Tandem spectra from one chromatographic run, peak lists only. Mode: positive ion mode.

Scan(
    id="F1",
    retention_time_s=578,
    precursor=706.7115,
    peaks=[(184.072, 105), (280.306, 26), (292.301, 149), (320.328, 117), (321.236, 28), (338.344, 41), (369.354, 89), (383.329, 49), (404.417, 51), (670.683, 144), (671.625, 51), (688.694, 999), (689.648, 31), (706.703, 384)]
)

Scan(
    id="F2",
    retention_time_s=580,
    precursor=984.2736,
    peaks=[(281.052, 33), (283.051, 17), (355.071, 26), (357.062, 26), (429.091, 28), (431.084, 37), (432.078, 14), (433.078, 15), (505.103, 22), (506.102, 38), (507.097, 24), (949.749, 16), (949.767, 17), (984.261, 999)]
)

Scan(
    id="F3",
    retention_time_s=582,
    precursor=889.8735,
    peaks=[(550.489, 126), (575.504, 98), (576.504, 249), (577.510, 105), (578.521, 113), (589.470, 85), (589.495, 91), (590.485, 332), (603.528, 504), (604.536, 999), (605.534, 62), (630.554, 81), (872.738, 213), (889.870, 60)]
)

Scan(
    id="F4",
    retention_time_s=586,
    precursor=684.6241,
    peaks=[(147.114, 30), (161.135, 25), (215.179, 26), (247.241, 24), (281.253, 28), (299.262, 58), (341.022, 33), (367.336, 999), (369.345, 401), (370.368, 27), (385.347, 166), (467.396, 45), (667.602, 170), (684.621, 795)]
)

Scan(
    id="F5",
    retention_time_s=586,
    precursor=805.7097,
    peaks=[(506.425, 145), (508.440, 178), (520.440, 118), (522.522, 605), (523.526, 999), (533.452, 200), (534.458, 385), (536.471, 127), (540.531, 188), (541.536, 425), (548.473, 206), (562.488, 196), (576.502, 107), (787.770, 626)]
)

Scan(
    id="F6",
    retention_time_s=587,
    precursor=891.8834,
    peaks=[(88.113, 109), (522.527, 16), (547.468, 25), (576.504, 19), (577.515, 49), (578.519, 92), (591.496, 44), (592.500, 82), (603.532, 36), (604.534, 80), (618.514, 30), (804.775, 96), (874.748, 45), (891.876, 999)]
)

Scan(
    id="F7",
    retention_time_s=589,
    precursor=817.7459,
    peaks=[(518.427, 121), (519.439, 94), (520.442, 146), (545.456, 264), (546.458, 515), (547.471, 521), (548.474, 999), (549.484, 121), (550.490, 232), (572.472, 85), (573.485, 111), (574.490, 255), (576.504, 158), (800.680, 125)]
)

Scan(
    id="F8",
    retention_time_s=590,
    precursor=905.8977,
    peaks=[(88.113, 102), (102.128, 169), (559.472, 252), (560.473, 365), (577.518, 107), (603.530, 172), (604.536, 357), (605.517, 115), (605.551, 207), (606.535, 338), (636.509, 145), (823.676, 999), (847.678, 417), (888.750, 107)]
)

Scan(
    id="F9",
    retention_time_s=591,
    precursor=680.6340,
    peaks=[(217.196, 14), (259.242, 12), (327.306, 11), (383.140, 12), (409.384, 66), (439.204, 38), (495.263, 205), (551.329, 195), (607.389, 294), (663.450, 999), (680.631, 126)]
)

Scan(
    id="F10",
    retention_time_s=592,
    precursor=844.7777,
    peaks=[(545.453, 447), (546.459, 165), (547.468, 615), (549.481, 224), (562.516, 312), (572.474, 184), (573.484, 999), (574.489, 414), (575.496, 878), (576.507, 198), (577.507, 226), (601.512, 174), (603.529, 257), (827.706, 406)]
)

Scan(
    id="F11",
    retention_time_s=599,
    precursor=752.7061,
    peaks=[(88.112, 22), (311.257, 17), (339.289, 144), (452.416, 16), (453.426, 225), (481.459, 25), (717.669, 999), (735.669, 30), (735.694, 20), (752.708, 317)]
)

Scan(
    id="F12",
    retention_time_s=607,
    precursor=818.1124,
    peaks=[(233.198, 28), (237.222, 27), (519.440, 238), (521.457, 169), (545.458, 161), (547.467, 469), (549.487, 999), (551.509, 106), (573.491, 153), (575.506, 228), (577.506, 63), (577.537, 70), (603.529, 29), (783.697, 26)]
)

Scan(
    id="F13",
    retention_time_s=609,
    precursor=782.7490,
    peaks=[(239.237, 13), (481.424, 40), (495.439, 141), (509.455, 999), (523.470, 500), (537.485, 581), (551.501, 344), (565.517, 100), (579.526, 19)]
)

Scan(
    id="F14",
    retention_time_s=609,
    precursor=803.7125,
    peaks=[(313.272, 12), (479.443, 12), (509.441, 18), (521.456, 150), (523.469, 76), (547.473, 109), (549.487, 453), (551.497, 42), (575.489, 40), (575.512, 63), (577.517, 116), (603.525, 11), (785.695, 43), (803.706, 999)]
)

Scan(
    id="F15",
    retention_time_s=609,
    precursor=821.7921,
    peaks=[(521.453, 408), (522.457, 602), (523.469, 165), (524.473, 276), (547.469, 381), (548.472, 613), (549.484, 695), (550.487, 999), (575.500, 239), (576.503, 509), (577.516, 262), (578.518, 556), (604.535, 126), (804.715, 90)]
)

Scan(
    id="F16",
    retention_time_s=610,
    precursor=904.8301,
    peaks=[(74.098, 7), (88.113, 109), (102.128, 104), (577.512, 9), (591.530, 26), (603.531, 60), (604.540, 10), (605.543, 16), (617.545, 7), (648.632, 5), (887.790, 8), (904.821, 999)]
)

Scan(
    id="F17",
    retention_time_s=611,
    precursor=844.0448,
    peaks=[(509.450, 119), (521.457, 256), (535.477, 145), (537.473, 101), (545.453, 344), (547.471, 141), (549.490, 178), (571.463, 91), (573.489, 413), (575.502, 999), (577.518, 123), (577.537, 93), (601.530, 116), (603.542, 185)]
)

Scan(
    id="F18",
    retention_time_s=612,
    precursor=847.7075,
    peaks=[(547.469, 648), (548.472, 813), (549.484, 572), (550.487, 728), (573.485, 292), (574.488, 474), (575.499, 764), (576.502, 999), (577.516, 177), (578.519, 316), (602.520, 373), (603.532, 380), (604.534, 647), (830.728, 328)]
)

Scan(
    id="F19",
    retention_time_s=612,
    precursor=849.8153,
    peaks=[(548.474, 453), (549.479, 793), (550.484, 831), (551.493, 572), (552.496, 418), (575.496, 377), (576.503, 743), (577.508, 999), (578.512, 928), (603.526, 173), (604.531, 306), (605.539, 355), (606.541, 356), (832.734, 237)]
)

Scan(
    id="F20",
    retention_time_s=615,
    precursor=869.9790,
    peaks=[(233.187, 293), (271.246, 167), (313.265, 133), (521.471, 180), (545.445, 140), (547.466, 693), (549.469, 224), (571.472, 331), (573.482, 383), (580.525, 145), (597.490, 138), (599.501, 179), (601.518, 999), (603.540, 551)]
)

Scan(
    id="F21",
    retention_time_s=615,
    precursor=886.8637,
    peaks=[(561.482, 162), (563.495, 134), (573.485, 70), (575.500, 327), (577.510, 69), (587.500, 999), (589.516, 696), (601.515, 597), (603.530, 162), (604.595, 68), (615.530, 404), (632.627, 96), (868.839, 109), (869.755, 341)]
)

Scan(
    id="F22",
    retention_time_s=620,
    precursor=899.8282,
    peaks=[(339.289, 159), (575.501, 759), (576.504, 999), (577.516, 178), (578.519, 293), (599.501, 337), (600.504, 600), (602.520, 264), (603.533, 157), (604.536, 306), (627.534, 223), (628.535, 464), (630.552, 299), (882.759, 534)]
)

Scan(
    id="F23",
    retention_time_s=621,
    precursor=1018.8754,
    peaks=[(88.113, 171), (355.293, 38), (549.473, 167), (549.489, 48), (550.500, 128), (576.506, 98), (576.531, 16), (578.525, 98), (603.531, 50), (854.731, 89), (958.668, 63), (958.737, 379), (1001.706, 999), (1001.872, 43)]
)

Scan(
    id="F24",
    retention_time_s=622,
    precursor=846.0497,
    peaks=[(523.469, 139), (547.470, 667), (549.484, 255), (563.513, 147), (573.486, 370), (575.500, 609), (576.489, 37), (576.511, 55), (577.516, 999), (601.532, 43), (603.530, 117), (603.575, 40), (829.725, 109), (844.071, 40)]
)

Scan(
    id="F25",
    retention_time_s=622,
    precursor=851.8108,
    peaks=[(549.486, 154), (550.489, 605), (551.493, 999), (552.496, 751), (553.506, 76), (576.505, 314), (577.509, 667), (578.516, 868), (579.524, 784), (580.526, 656), (604.536, 110), (605.537, 229), (606.542, 217), (834.751, 97)]
)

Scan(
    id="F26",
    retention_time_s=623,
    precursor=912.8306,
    peaks=[(339.288, 160), (575.501, 408), (587.500, 98), (589.517, 638), (601.516, 182), (603.532, 910), (612.604, 123), (613.517, 999), (615.532, 321), (627.531, 244), (641.546, 383), (877.757, 120), (894.861, 630), (895.771, 614)]
)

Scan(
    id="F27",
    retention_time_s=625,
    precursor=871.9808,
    peaks=[(313.277, 56), (339.286, 34), (547.466, 60), (548.476, 64), (549.486, 372), (550.489, 58), (573.484, 624), (575.503, 189), (577.506, 54), (599.492, 85), (601.515, 189), (603.536, 999), (627.528, 57), (855.756, 115)]
)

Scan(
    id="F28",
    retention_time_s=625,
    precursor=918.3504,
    peaks=[(612.882, 130), (613.889, 933), (614.893, 126), (915.418, 10), (918.348, 999)]
)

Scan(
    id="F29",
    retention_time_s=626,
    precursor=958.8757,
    peaks=[(74.098, 5), (88.113, 39), (102.129, 217), (603.529, 5), (958.874, 999)]
)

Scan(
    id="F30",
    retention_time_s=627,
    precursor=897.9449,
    peaks=[(574.474, 183), (575.497, 999), (577.517, 281), (598.589, 366), (599.503, 242), (601.502, 167), (601.532, 143), (603.546, 231), (625.517, 227), (627.528, 216), (628.543, 171), (629.540, 241), (629.560, 204), (881.741, 282)]
)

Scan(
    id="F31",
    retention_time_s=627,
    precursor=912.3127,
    peaks=[(339.288, 152), (577.519, 178), (589.517, 818), (591.529, 143), (601.515, 86), (603.532, 999), (608.857, 78), (613.514, 728), (615.532, 84), (627.534, 222), (639.535, 69), (894.867, 73), (895.773, 346), (912.313, 358)]
)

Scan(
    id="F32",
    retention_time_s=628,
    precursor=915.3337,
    peaks=[(590.519, 49), (603.532, 65), (604.538, 66), (610.868, 253), (611.872, 366), (612.884, 178), (613.882, 52), (615.529, 151), (616.535, 91), (632.628, 264), (633.634, 82), (650.642, 59), (896.870, 80), (915.327, 999)]
)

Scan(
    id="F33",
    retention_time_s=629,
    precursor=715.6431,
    peaks=[(135.118, 16), (147.117, 28), (161.132, 28), (175.147, 13), (229.197, 11), (233.228, 17), (243.213, 26), (244.212, 12), (257.225, 12), (259.242, 16), (287.275, 17), (369.351, 790), (370.354, 999), (698.595, 20)]
)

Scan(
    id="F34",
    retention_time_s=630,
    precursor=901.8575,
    peaks=[(289.251, 175), (339.288, 162), (576.504, 140), (577.515, 802), (578.518, 999), (601.515, 524), (602.519, 731), (603.532, 351), (604.534, 576), (627.531, 265), (628.535, 504), (630.551, 167), (866.764, 142), (884.773, 515)]
)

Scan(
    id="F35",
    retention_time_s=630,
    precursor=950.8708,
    peaks=[(271.240, 60), (289.252, 54), (311.237, 52), (339.288, 153), (577.509, 36), (601.514, 59), (603.530, 327), (605.548, 739), (625.518, 41), (627.532, 999), (629.547, 99), (649.519, 194), (651.532, 453), (933.788, 373)]
)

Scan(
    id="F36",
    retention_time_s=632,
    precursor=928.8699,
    peaks=[(271.242, 50), (272.246, 46), (289.252, 77), (290.255, 72), (339.288, 110), (340.292, 116), (603.532, 390), (604.536, 980), (605.539, 999), (627.532, 155), (628.536, 500), (629.540, 581), (893.785, 90), (911.795, 412)]
)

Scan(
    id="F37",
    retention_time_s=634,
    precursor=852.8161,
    peaks=[(239.235, 13), (549.487, 34), (550.489, 108), (551.497, 304), (552.503, 574), (553.508, 584), (577.516, 240), (578.521, 878), (579.524, 999), (580.540, 74), (581.535, 95), (606.554, 37), (607.552, 36), (835.759, 30)]
)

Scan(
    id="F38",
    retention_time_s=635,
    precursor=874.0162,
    peaks=[(551.499, 141), (573.485, 165), (574.481, 474), (575.502, 999), (577.504, 372), (591.512, 242), (591.529, 125), (591.547, 209), (601.529, 253), (602.501, 317), (603.527, 935), (604.532, 731), (604.552, 254), (855.764, 151)]
)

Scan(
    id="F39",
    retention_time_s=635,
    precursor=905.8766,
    peaks=[(265.253, 28), (266.256, 35), (340.291, 23), (578.515, 23), (579.520, 22), (603.533, 247), (604.536, 735), (605.539, 999), (606.541, 879), (631.557, 16), (632.558, 22), (870.783, 17), (888.798, 175), (902.928, 25)]
)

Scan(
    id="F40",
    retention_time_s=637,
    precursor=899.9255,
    peaks=[(575.511, 233), (576.509, 999), (577.508, 267), (577.528, 492), (578.522, 259), (599.522, 201), (600.501, 321), (601.508, 554), (601.536, 359), (602.514, 214), (603.532, 426), (604.549, 374), (627.519, 308), (629.530, 257)]
)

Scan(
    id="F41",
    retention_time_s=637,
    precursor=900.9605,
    peaks=[(271.242, 42), (289.251, 70), (313.273, 54), (339.288, 99), (575.499, 86), (577.517, 999), (599.504, 24), (601.517, 770), (603.532, 513), (627.533, 265), (629.545, 111), (631.568, 46), (865.760, 46), (883.771, 211)]
)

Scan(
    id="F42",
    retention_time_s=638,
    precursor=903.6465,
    peaks=[(265.252, 68), (339.289, 63), (577.518, 198), (578.521, 253), (602.523, 63), (603.532, 999), (604.536, 862), (605.555, 96), (606.153, 70), (606.540, 130), (629.549, 128), (630.553, 225), (632.569, 65), (886.792, 339)]
)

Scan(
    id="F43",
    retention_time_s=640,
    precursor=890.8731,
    peaks=[(265.252, 41), (563.501, 106), (565.516, 51), (575.502, 41), (577.516, 290), (589.517, 151), (591.530, 999), (603.530, 679), (605.546, 161), (617.547, 279), (619.563, 63), (631.563, 59), (873.787, 108), (887.964, 30)]
)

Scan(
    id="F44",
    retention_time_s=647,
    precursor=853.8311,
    peaks=[(239.236, 12), (523.469, 11), (524.474, 11), (551.503, 335), (552.504, 605), (579.533, 477), (580.536, 999), (607.563, 12), (608.570, 36)]
)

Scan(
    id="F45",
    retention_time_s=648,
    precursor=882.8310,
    peaks=[(577.516, 24), (578.520, 41), (579.528, 137), (580.526, 209), (581.539, 178), (582.541, 141), (583.546, 75), (605.550, 22), (606.554, 31), (607.552, 75), (608.557, 139), (609.562, 79), (865.802, 8), (882.825, 999)]
)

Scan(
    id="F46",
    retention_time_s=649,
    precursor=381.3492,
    peaks=[(95.088, 44), (102.129, 570), (103.130, 232), (135.120, 47), (147.113, 49), (187.150, 42), (189.163, 69), (191.177, 77), (229.195, 67), (243.210, 46), (285.264, 43), (299.277, 236), (311.272, 106), (381.351, 999)]
)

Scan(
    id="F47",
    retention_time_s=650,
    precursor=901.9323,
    peaks=[(339.293, 40), (576.509, 41), (577.518, 191), (578.520, 257), (601.517, 335), (602.519, 579), (603.534, 999), (604.540, 434), (628.528, 45), (628.554, 36), (629.544, 65), (630.548, 61), (884.764, 185), (898.893, 41)]
)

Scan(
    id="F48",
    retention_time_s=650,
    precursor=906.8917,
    peaks=[(577.516, 86), (578.521, 189), (579.525, 204), (580.535, 64), (581.537, 58), (603.533, 251), (604.536, 698), (605.541, 905), (606.550, 988), (607.553, 999), (631.562, 49), (632.567, 169), (633.571, 214), (889.809, 122)]
)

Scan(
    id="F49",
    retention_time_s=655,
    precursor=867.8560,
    peaks=[(253.251, 12), (565.517, 26), (566.517, 51), (579.532, 591), (580.534, 999), (593.551, 22), (594.551, 44)]
)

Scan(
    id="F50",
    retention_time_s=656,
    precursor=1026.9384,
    peaks=[(88.113, 101), (631.572, 6), (1023.631, 7), (1026.935, 999)]
)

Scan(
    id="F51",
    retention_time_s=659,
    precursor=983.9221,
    peaks=[(604.535, 156), (605.548, 278), (606.552, 406), (628.535, 215), (631.564, 191), (632.567, 336), (656.567, 296), (659.595, 455), (660.599, 862), (682.582, 277), (683.595, 386), (684.598, 791), (948.843, 169), (966.853, 999)]
)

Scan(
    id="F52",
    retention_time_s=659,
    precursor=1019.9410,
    peaks=[(102.129, 18), (135.120, 7), (161.137, 8), (243.210, 8), (369.350, 324), (577.512, 7), (697.559, 8), (713.613, 8), (737.697, 6), (937.809, 340), (959.747, 7), (961.823, 54), (987.832, 98), (1019.945, 999)]
)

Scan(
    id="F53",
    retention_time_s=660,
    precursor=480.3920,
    peaks=[(88.112, 761), (89.111, 43), (89.118, 228), (90.121, 94), (167.996, 735), (462.229, 98), (462.249, 65), (480.389, 999)]
)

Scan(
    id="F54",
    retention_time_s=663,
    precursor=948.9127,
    peaks=[(591.534, 148), (592.531, 383), (593.538, 437), (619.561, 153), (620.566, 400), (621.569, 387), (632.562, 232), (633.571, 273), (647.592, 183), (648.595, 999), (649.601, 926), (660.603, 498), (661.596, 585), (931.861, 149)]
)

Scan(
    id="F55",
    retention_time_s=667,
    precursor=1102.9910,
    peaks=[(521.456, 21), (547.469, 98), (549.485, 178), (551.499, 40), (573.489, 28), (575.499, 190), (577.518, 163), (603.529, 50), (803.713, 40), (829.723, 108), (831.732, 22), (1017.870, 46), (1085.976, 37), (1102.984, 999)]
)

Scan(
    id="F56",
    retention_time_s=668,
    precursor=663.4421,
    peaks=[(135.119, 10), (327.080, 16), (339.288, 15), (340.284, 12), (381.353, 29), (407.366, 30), (439.184, 14), (439.210, 66), (495.264, 345), (551.326, 264), (607.394, 345), (645.193, 8), (663.450, 999)]
)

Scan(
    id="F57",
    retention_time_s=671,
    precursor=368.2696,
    peaks=[(88.113, 999), (89.116, 464), (90.090, 11), (90.120, 65), (102.129, 17), (199.964, 60), (273.259, 19), (281.175, 13), (323.315, 14), (333.287, 28), (350.214, 22), (351.232, 22), (368.272, 404)]
)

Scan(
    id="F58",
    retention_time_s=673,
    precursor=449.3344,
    peaks=[(59.063, 509), (102.128, 19), (449.340, 999)]
)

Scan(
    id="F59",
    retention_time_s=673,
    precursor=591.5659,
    peaks=[(57.034, 8), (57.073, 15), (71.088, 18), (127.140, 8), (291.225, 9), (292.236, 12), (293.217, 12), (448.281, 15), (574.406, 100), (591.567, 999)]
)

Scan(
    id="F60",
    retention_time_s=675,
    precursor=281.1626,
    peaks=[(93.037, 15), (121.027, 44), (122.029, 34), (123.031, 26), (149.022, 565), (150.027, 834), (151.028, 999), (198.161, 10), (205.086, 59), (206.088, 64), (207.091, 192), (281.164, 253)]
)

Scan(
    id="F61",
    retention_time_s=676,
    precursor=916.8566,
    peaks=[(565.554, 207), (589.526, 77), (591.557, 320), (593.572, 69), (601.514, 119), (603.535, 339), (615.537, 80), (617.557, 999), (619.597, 535), (629.547, 201), (631.555, 89), (643.594, 418), (645.614, 371), (899.835, 202)]
)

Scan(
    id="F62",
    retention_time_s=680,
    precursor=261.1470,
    peaks=[(98.975, 321), (99.977, 176), (160.001, 223), (177.075, 312), (177.162, 156), (201.058, 999)]
)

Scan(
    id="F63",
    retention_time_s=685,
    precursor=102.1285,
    peaks=[(53.004, 11), (57.072, 20), (58.068, 100), (59.898, 7), (60.047, 680), (60.084, 303), (61.069, 12), (72.083, 18), (74.097, 60), (84.081, 12), (102.128, 999)]
)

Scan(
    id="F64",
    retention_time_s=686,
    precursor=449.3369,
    peaks=[(59.063, 679), (367.234, 38), (449.336, 999)]
)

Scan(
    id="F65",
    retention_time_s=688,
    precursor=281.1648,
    peaks=[(65.040, 15), (93.035, 13), (121.028, 42), (122.031, 34), (123.033, 35), (149.022, 588), (150.026, 838), (151.027, 999), (205.089, 35), (206.087, 65), (207.091, 171), (239.152, 16), (281.165, 211)]
)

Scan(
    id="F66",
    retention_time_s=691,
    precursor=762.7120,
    peaks=[(175.152, 20), (184.071, 223), (185.081, 49), (219.210, 23), (287.273, 45), (301.288, 46), (313.284, 32), (367.339, 22), (369.349, 999), (381.349, 47), (383.367, 276), (745.678, 32), (745.697, 62), (762.710, 688)]
)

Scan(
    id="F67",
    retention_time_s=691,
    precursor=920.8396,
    peaks=[(201.162, 11), (257.228, 12), (367.336, 35), (369.353, 49), (459.411, 10), (471.419, 10), (595.546, 12), (620.602, 11), (621.558, 999), (623.570, 186), (646.624, 14), (647.575, 48), (649.589, 391), (920.839, 994)]
)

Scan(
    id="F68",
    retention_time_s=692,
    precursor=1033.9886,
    peaks=[(88.113, 999), (89.074, 188), (89.115, 147), (327.228, 194), (477.227, 112), (643.527, 427), (665.513, 309), (691.633, 113), (729.625, 336), (951.828, 172), (967.843, 293), (984.785, 106), (1000.773, 149), (1016.903, 219)]
)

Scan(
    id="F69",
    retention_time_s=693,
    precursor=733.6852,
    peaks=[(175.143, 9), (184.074, 89), (185.083, 9), (215.179, 11), (227.174, 9), (241.190, 10), (259.244, 17), (285.256, 8), (301.290, 21), (367.334, 66), (369.351, 122), (445.404, 45), (525.457, 25), (733.680, 999)]
)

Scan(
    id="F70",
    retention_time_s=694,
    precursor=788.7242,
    peaks=[(184.072, 999), (185.079, 60), (217.201, 32), (287.272, 34), (301.300, 64), (369.348, 640), (381.354, 106), (383.365, 424), (647.494, 52), (729.641, 101), (771.696, 42), (771.714, 54), (788.720, 657)]
)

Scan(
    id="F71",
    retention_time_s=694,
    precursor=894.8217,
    peaks=[(367.331, 49), (369.354, 163), (549.494, 47), (552.493, 47), (593.540, 98), (595.543, 334), (595.576, 67), (620.600, 45), (621.557, 999), (623.575, 401), (649.595, 133), (877.753, 86), (877.809, 66), (894.831, 829)]
)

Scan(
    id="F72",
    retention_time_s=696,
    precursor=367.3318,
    peaks=[(88.114, 999), (89.117, 338), (322.311, 12), (367.337, 115)]
)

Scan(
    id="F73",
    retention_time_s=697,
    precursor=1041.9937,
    peaks=[(602.520, 98), (629.547, 511), (630.551, 850), (656.567, 178), (689.638, 243), (690.644, 511), (715.653, 457), (716.659, 999), (741.670, 414), (742.676, 951), (744.687, 270), (768.694, 175), (1006.918, 131), (1024.930, 728)]
)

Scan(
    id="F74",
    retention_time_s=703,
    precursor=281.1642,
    peaks=[(93.034, 15), (121.029, 35), (122.032, 36), (123.035, 34), (149.023, 514), (150.027, 663), (151.028, 999), (205.085, 35), (206.088, 61), (207.090, 200), (281.164, 248)]
)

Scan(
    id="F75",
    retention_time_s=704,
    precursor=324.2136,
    peaks=[(86.097, 24), (149.023, 541), (180.025, 35), (181.064, 9), (205.083, 261), (222.980, 72), (223.109, 39), (263.977, 63), (264.990, 21), (279.159, 314), (282.166, 33), (282.185, 33), (307.261, 34), (324.213, 999)]
)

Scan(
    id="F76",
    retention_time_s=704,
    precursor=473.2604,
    peaks=[(59.064, 214), (88.109, 87), (88.120, 43), (413.239, 94), (413.271, 327), (456.364, 66), (473.261, 999)]
)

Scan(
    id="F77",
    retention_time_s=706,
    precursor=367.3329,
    peaks=[(88.114, 999), (89.117, 345), (301.138, 10), (322.311, 21), (367.335, 72)]
)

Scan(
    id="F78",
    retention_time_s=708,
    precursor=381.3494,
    peaks=[(60.083, 42), (102.129, 999), (103.132, 420), (149.023, 33), (175.150, 16), (191.176, 16), (203.178, 18), (205.087, 24), (229.195, 36), (279.161, 17), (280.161, 24), (299.272, 61), (311.271, 66), (381.348, 251)]
)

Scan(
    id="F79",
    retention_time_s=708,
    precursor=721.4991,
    peaks=[(59.063, 7), (184.071, 49), (369.343, 26), (397.282, 36), (606.561, 11), (721.496, 999)]
)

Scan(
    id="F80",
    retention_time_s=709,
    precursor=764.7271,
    peaks=[(102.128, 170), (135.120, 30), (161.135, 29), (243.213, 31), (299.275, 65), (301.285, 37), (369.348, 999), (381.352, 225), (383.366, 212), (579.521, 36), (623.499, 102), (721.484, 41), (747.494, 49), (747.694, 89)]
)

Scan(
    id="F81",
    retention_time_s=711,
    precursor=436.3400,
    peaks=[(88.112, 179), (113.066, 106), (149.023, 607), (167.036, 43), (217.047, 147), (260.220, 107), (261.038, 121), (275.164, 110), (377.124, 666), (377.159, 65), (390.245, 33), (391.288, 751), (395.116, 66), (436.343, 999)]
)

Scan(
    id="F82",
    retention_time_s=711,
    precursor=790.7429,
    peaks=[(184.071, 168), (287.270, 119), (299.268, 69), (301.287, 149), (369.354, 994), (381.352, 249), (383.363, 753), (521.454, 65), (605.553, 324), (649.517, 421), (747.494, 110), (773.696, 172), (773.720, 108), (790.735, 999)]
)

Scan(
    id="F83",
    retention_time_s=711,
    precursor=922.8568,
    peaks=[(201.162, 13), (215.179, 12), (285.256, 11), (367.334, 35), (369.353, 30), (473.427, 26), (577.513, 14), (621.554, 85), (623.573, 999), (649.589, 540), (651.602, 31), (922.852, 902)]
)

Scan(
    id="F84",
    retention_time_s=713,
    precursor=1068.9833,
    peaks=[(629.547, 64), (657.580, 64), (683.592, 15), (685.609, 12), (687.625, 9), (689.641, 25), (715.654, 42), (717.665, 19), (741.669, 15), (743.678, 107), (769.698, 117), (771.712, 11), (1051.949, 53), (1068.978, 999)]
)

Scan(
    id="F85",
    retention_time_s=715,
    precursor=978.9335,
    peaks=[(551.501, 16), (565.515, 163), (579.532, 83), (593.547, 40), (663.626, 14), (677.638, 157), (691.654, 181), (705.670, 234), (719.690, 24), (733.705, 5), (978.937, 999)]
)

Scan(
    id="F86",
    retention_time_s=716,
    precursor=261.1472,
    peaks=[(79.057, 269), (88.117, 284), (98.975, 999), (107.089, 156), (139.997, 179), (158.995, 381), (159.028, 95), (243.150, 472), (244.158, 354)]
)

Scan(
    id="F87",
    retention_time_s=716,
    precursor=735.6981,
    peaks=[(81.075, 19), (149.132, 19), (184.076, 48), (259.252, 24), (313.291, 18), (367.352, 36), (369.351, 324), (447.421, 92), (459.424, 21), (473.441, 16), (527.477, 17), (569.550, 18), (581.526, 18), (735.703, 999)]
)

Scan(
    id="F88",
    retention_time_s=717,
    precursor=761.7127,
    peaks=[(184.072, 483), (185.075, 72), (367.332, 99), (369.353, 110), (473.429, 31), (761.712, 999)]
)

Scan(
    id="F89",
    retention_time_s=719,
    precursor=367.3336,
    peaks=[(88.113, 999), (89.116, 349), (322.302, 12), (367.335, 123)]
)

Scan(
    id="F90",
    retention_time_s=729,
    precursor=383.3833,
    peaks=[(95.087, 36), (147.116, 44), (149.132, 45), (161.132, 33), (163.148, 34), (175.147, 49), (189.163, 57), (229.194, 38), (259.240, 33), (271.242, 42), (287.273, 64), (301.141, 999), (301.288, 271), (313.289, 149)]
)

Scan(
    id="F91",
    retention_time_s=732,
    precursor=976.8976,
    peaks=[(369.345, 10), (593.529, 11), (595.539, 9), (603.545, 10), (621.558, 108), (623.570, 60), (649.588, 483), (651.608, 68), (675.601, 15), (675.621, 11), (677.620, 214), (703.626, 12), (907.784, 11), (976.895, 999)]
)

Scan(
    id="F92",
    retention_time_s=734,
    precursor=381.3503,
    peaks=[(60.083, 32), (95.086, 13), (102.129, 999), (103.088, 13), (103.132, 388), (133.100, 13), (147.116, 16), (189.161, 18), (191.178, 24), (217.197, 15), (299.276, 59), (311.273, 51), (320.951, 15), (381.350, 372)]
)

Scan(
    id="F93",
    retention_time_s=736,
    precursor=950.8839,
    peaks=[(367.339, 35), (369.352, 54), (603.540, 64), (621.551, 76), (623.575, 227), (627.528, 78), (649.586, 999), (651.533, 50), (651.601, 766), (677.637, 63), (890.604, 25), (933.755, 42), (933.779, 35), (933.862, 29)]
)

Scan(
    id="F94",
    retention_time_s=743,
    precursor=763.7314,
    peaks=[(184.072, 16), (259.242, 10), (287.273, 15), (301.289, 8), (369.350, 260), (377.377, 11), (395.386, 31), (461.434, 8), (475.448, 60), (487.451, 10), (555.509, 8), (623.572, 9), (651.599, 8), (763.726, 999)]
)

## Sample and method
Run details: method: positive mode QTOF; run type: pooled QC
Title: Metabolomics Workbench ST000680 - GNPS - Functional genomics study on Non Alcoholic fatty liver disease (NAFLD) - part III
